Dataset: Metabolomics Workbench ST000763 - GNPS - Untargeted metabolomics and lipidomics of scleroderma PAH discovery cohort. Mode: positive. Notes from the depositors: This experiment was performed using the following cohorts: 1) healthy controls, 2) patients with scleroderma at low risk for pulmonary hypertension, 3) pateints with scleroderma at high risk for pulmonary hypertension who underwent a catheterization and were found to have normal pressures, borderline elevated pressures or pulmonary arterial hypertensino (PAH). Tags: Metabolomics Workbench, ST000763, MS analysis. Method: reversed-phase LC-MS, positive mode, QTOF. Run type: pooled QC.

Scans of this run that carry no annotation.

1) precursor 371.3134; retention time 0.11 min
m/z (Th)  rel. int.
===================
59.062    100
88.112    2
100.114   43
101.058   16
129.057   29
228.114   14
244.976   18
270.132   15
272.165   8
310.958   4
326.286   8
329.953   12
353.266   13
354.162   9

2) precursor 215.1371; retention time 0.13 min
m/z (Th)  rel. int.
===================
54.941    6
69.964    3
71.938    5
113.950   100
127.092   17
131.080   9
131.959   26
154.937   24
154.976   89
155.964   10
173.092   8
173.125   13
174.009   3
197.075   14

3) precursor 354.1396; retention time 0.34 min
m/z (Th)  rel. int.
===================
59.049    8
131.028   100
171.059   2
189.066   10
213.032   2
247.106   28
265.111   2
271.037   5
317.040   14
319.100   4
337.037   2
337.097   8

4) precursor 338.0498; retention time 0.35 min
m/z (Th)  rel. int.
===================
112.898   12
177.043   73
179.041   63
207.065   30
220.035   22
230.050   23
265.096   100
266.107   28
275.132   38
277.945   25
285.127   13
293.092   71
303.117   89
321.134   30

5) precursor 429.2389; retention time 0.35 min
m/z (Th)  rel. int.
===================
114.893   10
136.945   10
166.951   52
182.966   21
204.982   9
207.094   32
264.922   32
286.991   14
330.963   23
346.983   12
369.007   20
392.966   22
393.087   12
429.235   100

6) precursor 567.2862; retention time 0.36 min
m/z (Th)  rel. int.
===================
112.898   15
136.939   16
262.923   14
270.835   9
276.896   11
284.971   11
294.873   11
302.939   16
403.051   32
467.226   13
469.079   11
484.886   17
485.066   24
567.286   100

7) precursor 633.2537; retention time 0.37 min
m/z (Th)  rel. int.
===================
268.829   5
292.873   8
294.870   4
299.137   12
301.118   9
316.919   6
333.145   8
403.054   7
427.157   4
468.956   7
550.958   10
551.048   8
597.223   7
633.251   100

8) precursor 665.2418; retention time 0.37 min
m/z (Th)  rel. int.
===================
307.010   38
315.135   54
403.054   45
419.020   42
435.009   54
443.143   58
485.055   56
500.888   41
501.037   100
529.207   39
567.051   58
605.239   98
629.231   46
647.240   65

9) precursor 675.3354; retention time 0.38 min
m/z (Th)  rel. int.
===================
136.940   41
218.942   39
307.008   65
349.049   33
375.071   34
399.043   35
495.152   39
511.253   59
576.963   100
592.952   32
613.165   33
615.241   92
657.173   84
657.292   45

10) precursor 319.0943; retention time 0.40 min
m/z (Th)  rel. int.
===================
94.930    3
136.941   28
138.938   45
160.904   1
218.943   13
220.942   24
234.912   2
236.914   13
258.985   1
274.910   4
319.094   100

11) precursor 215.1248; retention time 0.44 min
m/z (Th)  rel. int.
===================
69.966    5
113.950   15
131.963   5
137.078   5
137.083   3
152.106   13
154.976   12
179.143   2
215.126   100

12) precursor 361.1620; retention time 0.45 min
m/z (Th)  rel. int.
===================
136.937   1
136.975   5
180.966   3
240.985   1
278.955   7
278.990   1
279.039   3
279.078   2
301.101   2
316.954   4
316.974   1
326.964   1
344.010   3
361.161   100
